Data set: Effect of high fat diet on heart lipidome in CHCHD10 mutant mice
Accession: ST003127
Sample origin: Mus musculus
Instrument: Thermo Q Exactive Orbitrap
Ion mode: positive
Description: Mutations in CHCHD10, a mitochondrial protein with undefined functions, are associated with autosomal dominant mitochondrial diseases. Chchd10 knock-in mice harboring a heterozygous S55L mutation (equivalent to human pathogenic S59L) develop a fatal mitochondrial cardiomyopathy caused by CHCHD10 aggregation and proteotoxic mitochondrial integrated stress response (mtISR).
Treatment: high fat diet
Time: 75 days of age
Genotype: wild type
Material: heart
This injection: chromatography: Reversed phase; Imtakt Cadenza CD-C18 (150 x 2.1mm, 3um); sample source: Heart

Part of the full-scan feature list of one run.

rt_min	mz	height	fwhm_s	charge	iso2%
1.77	705.0295	4.1e5	6	1	-
1.79	689.0642	7.8e5	6	1	7
1.79	630.0702	5.1e5	5	1	-
1.81	667.0819	3.4e6	8	1	7
1.81	608.0880	7.5e5	8	1	42
1.81	686.0967	2.6e5	11	-	-
1.83	664.1151	3.9e6	7	1	-
1.83	588.1092	2.6e6	7	1	5
1.83	786.1627	1.5e6	8	1	10
1.83	560.0781	1.3e6	7	1	-
1.83	276.1910	8.3e5	7	-	-
1.83	487.1154	5.5e5	7	1	-
1.83	807.4345	3.8e5	6	-	-
1.85	399.1437	4.3e6	5	1	-
1.85	489.1137	2.5e6	7	1	-
1.85	343.2333	1.6e6	6	1	-
1.85	349.0535	1.4e6	7	1	-
1.85	602.1247	1.4e6	7	1	-
1.85	301.1516	1.3e6	5	-	-
1.85	308.0903	9.7e5	17	1	-
1.85	369.2489	9.5e5	7	1	-
1.85	305.0465	8.6e5	6	-	-
1.85	364.0642	7.2e5	7	-	-
1.85	542.0673	6.3e5	8	-	-
1.85	338.1813	5.2e5	5	-	-
1.85	730.1649	4.4e5	6	1	-
1.85	338.0299	3.2e5	6	-	-
1.85	340.2226	2.6e5	6	-	-
1.87	357.2124	4.2e6	6	1	-
1.87	262.1279	3.3e6	13	1	-
1.87	717.1138	1.5e6	6	1	-
1.87	733.0840	5.3e5	6	-	-
1.87	739.0956	4.9e5	5	-	-
1.87	369.2125	4.6e5	7	-	-
1.87	484.2755	4.0e5	8	-	-
1.87	261.1439	3.8e5	3	-	-
1.87	522.2023	3.5e5	6	-	-
1.87	580.0202	3.1e5	7	-	-
1.87	341.2178	2.5e5	5	-	-
1.87	564.0478	2.5e5	7	-	-
1.89	284.1364	1.5e6	3	-	-
1.89	553.1678	9.7e5	3	-	-
1.89	537.1939	6.2e5	5	-	-
1.89	409.2705	6.1e5	9	-	-
1.89	755.0681	4.9e5	5	-	-
1.89	527.1574	4.9e5	7	-	-
1.89	411.2956	4.4e5	5	-	-
1.89	268.1625	3.6e5	5	-	-
1.91	408.0072	5.0e6	6	1	6
1.91	392.0332	2.5e6	5	-	-
1.91	445.9631	1.2e6	6	-	-
1.91	429.9893	1.1e6	5	-	-
1.91	364.0525	9.4e5	5	-	-
1.91	371.0361	5.5e5	9	-	-
1.91	265.1111	4.9e5	7	-	-
1.91	384.1142	2.8e5	14	-	-
1.91	283.0184	2.5e5	7	-	-
1.93	423.9810	2.9e6	7	1	13
1.93	449.1163	2.3e6	5	-	-
1.93	433.1424	2.0e6	5	-	-
1.93	459.0357	1.3e6	6	-	-
1.93	286.1044	1.1e6	5	-	-
1.93	461.9368	6.4e5	5	-	-
1.93	365.2273	6.2e5	6	-	-
1.93	274.8725	6.0e5	5	-	-
1.93	258.8987	5.8e5	5	-	-
1.93	323.2168	5.6e5	6	-	-
1.93	270.0634	3.8e5	10	-	-
1.93	326.0300	3.5e5	8	-	-
1.93	348.0118	3.1e5	6	-	-
1.93	270.1304	3.1e5	8	-	-
1.93	315.1632	3.1e5	9	-	-
1.93	461.0340	2.4e5	6	-	-
1.95	267.1098	3.2e6	8	1	-
1.95	443.0616	1.9e6	5	-	-
1.95	448.0977	1.6e6	5	-	-
1.95	354.9841	1.4e6	6	-	-
1.95	533.0220	1.3e6	7	1	-
1.95	369.9840	1.1e6	6	-	-
1.95	570.9775	1.0e6	6	-	-
1.95	422.8617	9.1e5	6	-	-
1.95	432.1239	8.8e5	5	-	-
1.95	339.0106	8.8e5	6	-	-
1.95	269.9204	8.7e5	6	-	-
1.95	354.0099	8.6e5	6	-	-
1.95	323.0834	8.3e5	5	-	-
1.95	495.0658	7.7e5	8	-	-
1.95	285.8943	7.2e5	6	-	-
1.95	337.9076	7.0e5	6	-	-
1.95	555.0036	6.9e5	6	-	-
1.95	251.1360	6.5e5	6	-	-
1.95	353.8815	6.4e5	6	-	-
1.95	259.8917	6.4e5	5	-	-
1.95	516.9802	5.9e5	5	-	-
1.95	307.1092	5.8e5	5	-	-
1.95	370.9679	5.5e5	6	-	-
1.95	517.0480	5.0e5	7	-	-
1.95	574.1312	4.9e5	6	-	-
1.95	427.0878	4.8e5	5	-	-
1.95	387.0099	4.8e5	12	-	-
1.95	464.0714	4.7e5	5	-	-
1.95	390.2588	4.7e5	9	1	-
1.95	408.8849	4.6e5	5	-	-
1.95	390.9138	4.5e5	5	-	-
1.95	408.9232	4.1e5	5	-	-
1.95	327.8789	4.1e5	6	-	-
1.95	275.8657	4.0e5	5	-	-
1.95	321.9337	4.0e5	5	-	-
1.95	586.9516	4.0e5	6	-	-
1.95	411.1606	3.9e5	8	-	-
1.95	365.1047	3.6e5	6	-	-
1.95	330.0721	3.4e5	8	-	-
1.95	253.9465	3.4e5	5	-	-
1.95	542.2303	3.0e5	5	-	-
1.95	306.1878	2.8e5	21	-	-
1.95	321.8918	2.4e5	7	-	-
1.97	364.9034	5.5e6	6	-	-
1.97	332.9555	4.2e6	6	-	-
1.97	495.9258	3.7e6	5	1	20
1.97	511.9000	3.5e6	6	1	37
1.97	285.1274	2.8e6	7	-	-
1.97	317.0285	2.6e6	6	-	-
1.97	473.9441	2.3e6	6	1	29
1.97	479.9518	1.6e6	5	-	-
1.97	658.8963	1.5e6	6	-	-
1.97	366.9007	1.5e6	6	-	-
1.97	310.9736	1.4e6	6	-	-
1.97	262.1643	1.3e6	10	-	-
1.97	332.2535	1.3e6	7	-	-
1.97	333.0023	1.3e6	6	-	-
1.97	389.1786	1.2e6	8	1	-
1.97	416.1966	1.1e6	6	-	-
1.97	301.0546	1.1e6	5	-	-
1.97	464.0249	1.1e6	6	-	-
1.97	316.9817	9.6e5	6	-	-
1.97	406.8879	9.5e5	5	-	-
1.97	548.9958	9.5e5	6	-	-
1.97	642.9222	9.4e5	5	-	-
1.97	479.9988	8.6e5	6	-	-
1.97	658.0362	8.5e5	6	-	-
1.97	294.9998	7.8e5	6	-	-
1.97	334.9521	7.2e5	5	-	-
1.97	511.0400	6.7e5	8	-	-
1.97	569.8585	6.4e5	5	-	-
1.97	585.8322	6.1e5	5	-	-
1.97	432.1707	6.0e5	7	-	-
1.97	370.9580	5.7e5	7	-	-
1.97	424.8590	5.7e5	5	-	-
1.97	660.8934	5.5e5	3	-	-
1.97	385.9577	5.4e5	6	-	-
1.97	392.9493	5.2e5	6	-	-
1.97	695.9915	5.2e5	6	-	-
1.97	676.8669	5.1e5	5	-	-
1.97	426.0687	5.1e5	5	-	-
1.97	501.9801	5.0e5	5	-	-
1.97	416.9169	5.0e5	6	-	-
1.97	301.1013	5.0e5	7	-	-
1.97	441.9957	4.8e5	5	-	-
1.97	587.8304	4.8e5	5	-	-
1.97	605.0131	4.7e5	5	-	-
1.97	432.8907	4.7e5	5	-	-
1.97	479.1389	4.6e5	9	-	-
1.97	571.8553	4.6e5	5	-	-
1.97	354.9942	4.3e5	7	-	-
1.97	626.9949	4.3e5	5	-	-
1.97	805.8912	4.2e5	5	-	-
1.97	680.0175	4.1e5	6	-	-
1.97	532.9544	4.1e5	5	-	-
1.97	501.0059	3.9e5	6	-	-
1.97	567.0577	3.9e5	6	-	-
1.97	322.0542	3.8e5	8	-	-
1.97	438.8358	3.8e5	6	-	-
1.97	717.9735	3.7e5	5	-	-
1.97	448.0511	3.7e5	5	-	-
1.97	799.8845	3.5e5	5	-	-
1.97	783.0493	3.4e5	5	-	-
1.97	332.0280	3.3e5	6	-	-
1.97	690.8441	3.3e5	5	-	-
1.97	400.9429	3.2e5	6	-	-
1.97	642.0624	3.1e5	5	-	-
1.97	459.9664	3.1e5	5	-	-
1.97	381.0780	3.0e5	7	-	-
1.97	481.9484	2.9e5	3	-	-
1.97	484.8621	2.7e5	3	-	-
1.97	288.0740	2.7e5	13	-	-
1.97	316.0544	2.7e5	6	-	-
1.97	692.8416	2.6e5	3	-	-
1.99	539.0208	4.2e6	6	1	23
1.99	435.9881	3.6e6	7	1	29
1.99	398.0323	3.0e6	6	1	18
1.99	451.9620	2.9e6	6	1	23
1.99	414.0061	2.7e6	6	-	-
1.99	523.0472	2.5e6	6	1	19
1.99	251.0360	2.2e6	7	-	-
1.99	457.9700	1.8e6	6	-	-
1.99	291.0692	1.4e6	7	1	-
1.99	420.0141	1.4e6	7	-	-
1.99	442.0427	1.3e6	7	-	-
1.99	561.0027	1.3e6	5	-	-
1.99	674.8697	1.2e6	6	-	-
